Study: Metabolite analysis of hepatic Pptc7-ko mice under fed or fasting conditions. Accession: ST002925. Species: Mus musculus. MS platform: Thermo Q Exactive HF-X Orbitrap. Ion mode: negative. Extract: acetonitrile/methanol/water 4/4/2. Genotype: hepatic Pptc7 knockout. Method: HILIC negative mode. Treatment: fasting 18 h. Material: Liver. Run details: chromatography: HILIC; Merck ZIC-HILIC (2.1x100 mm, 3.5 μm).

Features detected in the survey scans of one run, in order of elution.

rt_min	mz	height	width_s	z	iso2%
10.73	393.541	2.0e6	6	2	-
10.73	808.064	1.3e6	4	-	-
10.73	421.539	1.3e6	4	-	-
10.73	200.056	1.3e6	4	-	-
10.73	281.063	1.2e6	4	-	-
10.73	156.066	1.1e6	4	-	-
10.73	788.090	9.2e5	4	-	-
10.73	636.146	7.8e5	3	-	-
10.73	657.124	7.6e5	3	-	-
10.73	451.522	7.2e5	4	-	-
10.73	273.966	6.1e5	5	-	-
10.74	87.044	4.3e6	5	-	-
10.74	319.026	2.4e6	7	-	-
10.74	91.029	1.0e6	6	-	-
10.74	376.107	7.5e5	2	-	-
10.75	99.044	2.6e6	4	-	-
10.75	143.034	2.6e6	4	-	-
10.75	134.893	2.4e6	6	-	-
10.75	224.041	1.8e6	3	-	-
10.75	260.971	1.7e6	3	-	-
10.76	85.028	1.8e6	4	-	-
10.76	216.051	1.2e6	5	-	-
10.76	123.901	1.0e6	13	-	-
10.77	253.050	1.7e6	5	-	-
10.77	211.037	1.3e6	4	-	-
10.77	154.876	1.2e6	5	-	-
10.77	239.034	9.1e5	4	-	-
10.77	136.890	8.4e5	6	-	-
10.77	140.907	5.9e5	5	-	-
10.78	535.037	4.0e6	3	1	6
10.78	158.938	8.1e5	5	-	-
10.78	71.013	4.0e6	6	1	-
10.78	310.902	4.0e6	5	1	16
10.78	313.931	3.7e6	3	-	-
10.78	146.965	3.7e6	3	-	-
10.78	208.934	3.6e6	4	-	-
10.78	292.891	3.4e6	5	-	-
10.78	233.924	2.1e6	5	1	8
10.78	336.898	2.1e6	5	1	16
10.78	370.868	2.0e6	4	1	18
10.78	234.921	1.4e6	5	-	-
10.78	210.931	1.4e6	4	-	-
10.78	217.991	1.1e6	3	-	-
10.78	91.029	1.1e6	7	-	-
10.78	384.956	8.5e5	3	-	-
10.78	286.912	8.2e5	3	-	-
10.78	293.891	7.6e5	4	-	-
10.79	292.946	2.0e6	5	-	-
10.79	96.975	1.8e6	8	-	-
10.79	236.953	9.1e5	4	1	-
10.79	373.039	7.6e5	4	-	-
10.79	391.908	7.5e5	4	-	-
10.79	155.124	7.4e5	4	-	-
10.79	430.835	6.7e5	3	-	-
10.79	237.950	6.6e5	4	-	-
10.80	72.992	2.3e6	6	-	-
10.80	231.098	1.5e6	7	1	-
10.81	308.992	1.1e6	3	-	-
10.81	216.098	6.3e5	4	-	-
10.82	236.987	4.7e6	3	-	-
10.82	272.883	2.3e6	7	-	-
10.82	195.905	1.7e6	7	-	-
10.82	133.114	1.6e6	7	-	-
10.82	317.135	1.3e6	3	-	-
10.82	235.991	1.2e6	8	-	-
10.82	300.109	1.0e6	4	-	-
10.82	444.923	7.6e5	4	-	-
10.82	144.077	6.5e5	5	-	-
10.82	258.968	6.2e5	3	-	-
10.82	348.935	6.1e5	4	-	-
10.83	207.955	2.4e6	3	-	-
10.83	314.965	2.2e6	4	-	-
10.83	146.077	2.1e6	6	-	-
10.83	180.990	1.6e6	3	-	-
10.83	320.011	1.4e6	6	-	-
10.83	173.081	1.2e6	5	-	-
10.83	316.176	1.1e6	5	-	-
10.83	397.988	1.0e6	5	1	-
10.83	574.059	9.1e5	5	-	-
10.83	426.912	6.8e5	3	-	-
10.83	204.998	6.5e5	4	-	-
10.83	336.945	6.4e5	3	-	-
10.83	460.589	6.2e5	3	-	-
10.83	313.968	6.1e5	4	-	-
10.83	332.081	5.9e5	5	-	-
10.84	146.161	1.8e6	5	-	-
10.84	306.119	7.6e5	4	-	-
10.84	113.035	6.8e5	6	-	-
10.84	105.018	6.1e5	7	-	-
10.85	170.012	3.3e6	4	-	-
10.85	156.027	2.3e6	4	-	-
10.85	643.025	2.3e6	4	1	-
10.85	216.051	1.3e6	4	-	-
10.85	278.088	1.2e6	5	-	-
10.85	721.002	1.2e6	3	-	-
10.85	247.990	1.2e6	4	-	-
10.85	564.179	9.4e5	3	-	-
10.85	593.043	8.1e5	3	-	-
10.85	323.028	6.6e5	4	-	-
10.85	75.021	5.9e5	3	-	-
10.85	584.020	5.8e5	4	-	-
10.86	79.956	2.2e6	2	-	-
10.86	221.066	1.5e6	5	-	-
10.86	422.087	1.2e6	4	1	-
10.86	136.964	1.2e6	4	-	-
10.86	172.061	7.5e5	4	-	-
10.86	174.040	7.4e5	5	-	-
10.87	168.027	3.3e6	6	-	-
10.87	279.072	1.9e6	5	1	-
10.87	309.083	8.1e5	5	-	-
10.87	146.480	6.8e5	4	-	-
10.87	99.008	6.6e5	6	-	-
10.87	145.612	6.0e5	4	-	-
10.88	147.042	2.0e6	5	-	-
10.88	315.081	1.6e6	5	-	-
10.88	228.048	1.4e6	6	-	-
10.88	247.093	1.2e6	5	-	-
10.88	245.971	1.1e6	6	-	-
10.88	91.029	9.9e5	2	-	-
10.88	183.970	8.7e5	6	-	-
10.89	115.039	3.6e6	5	-	-
10.89	613.139	1.5e6	4	1	-
10.89	335.065	1.4e6	4	-	-
10.89	159.029	1.2e6	5	-	-
10.89	485.101	8.2e5	4	-	-
10.89	809.155	7.3e5	2	-	-
10.89	624.565	7.2e5	3	-	-
10.89	254.991	4.0e6	4	1	-
10.89	114.019	1.0e6	7	-	-
10.89	265.056	1.0e6	4	-	-
10.89	406.092	6.9e5	3	-	-
10.91	132.914	2.8e6	3	-	-
10.91	355.088	2.7e6	4	1	-
10.91	394.125	2.1e6	3	1	-
10.91	133.111	1.8e6	2	-	-
10.91	662.603	1.5e6	3	-	-
10.91	88.987	1.0e6	7	-	-
10.91	154.876	8.4e5	3	-	-
10.91	408.010	7.4e5	3	-	-
10.91	114.935	6.1e5	3	-	-
10.91	254.981	2.1e6	4	-	-
10.91	267.065	1.2e6	4	-	-
10.91	562.036	9.5e5	4	1	-
10.91	118.998	5.8e5	6	-	-
10.92	135.029	2.7e6	11	-	-
10.92	78.958	2.3e6	2	-	-
10.92	209.030	1.4e6	8	-	-
10.92	380.102	1.1e6	3	-	-
10.92	96.968	9.6e5	3	-	-
10.92	231.087	7.1e5	2	-	-
10.93	480.077	6.8e5	5	-	-
10.94	350.091	3.6e6	5	-	-
10.94	349.044	1.1e6	4	3	-
10.95	368.037	1.6e6	4	-	-
10.95	344.481	1.5e6	3	-	-
10.96	715.100	2.4e6	4	1	-
10.96	258.038	2.3e6	5	-	-
10.96	450.029	1.3e6	4	-	-
10.96	211.001	9.2e5	4	-	-
10.96	409.051	8.4e5	4	-	-
10.96	171.006	8.0e5	4	-	-
10.96	372.051	7.3e5	4	-	-
10.96	352.070	6.5e5	4	-	-
10.97	134.046	3.2e6	8	1	-
10.97	753.086	2.2e6	5	1	-
10.97	343.021	1.6e6	4	-	-
10.97	554.136	1.4e6	4	-	-
10.97	444.032	6.8e5	4	-	-
10.98	445.980	4.0e6	5	1	-
10.98	621.037	2.8e6	3	1	-
10.98	120.970	2.1e6	2	-	-
10.98	346.481	2.1e6	5	-	-
10.98	267.054	1.9e6	4	-	-
10.98	698.161	1.8e6	3	1	-
10.98	165.040	1.5e6	9	-	-
10.98	91.029	8.8e5	5	-	-
10.99	175.035	2.1e6	3	-	-
10.99	310.015	1.9e6	2	-	-
10.99	523.958	8.5e5	7	-	-
10.99	341.091	8.2e5	3	-	-
10.99	402.994	7.2e5	3	-	-
10.99	287.136	6.8e5	3	-	-
10.99	208.028	5.8e5	5	-	-
10.99	520.021	2.6e6	4	-	-
10.99	132.914	1.9e6	4	-	-
10.99	135.017	1.8e6	6	-	-
10.99	419.013	1.2e6	3	-	-
10.99	217.071	9.1e5	3	-	-
10.99	133.041	8.8e5	4	-	-
10.99	132.986	7.0e5	5	-	-
11.01	208.934	3.9e6	3	-	-
11.01	173.056	2.6e6	6	-	-
11.01	313.931	2.2e6	2	-	-
11.01	306.065	1.9e6	3	1	-
11.01	579.988	1.9e6	3	1	-
11.01	597.998	1.7e6	3	1	-
11.01	146.965	1.2e6	3	-	-
11.01	675.975	1.1e6	2	-	-
11.01	237.950	8.2e5	2	-	-
11.01	236.953	8.1e5	2	-	-
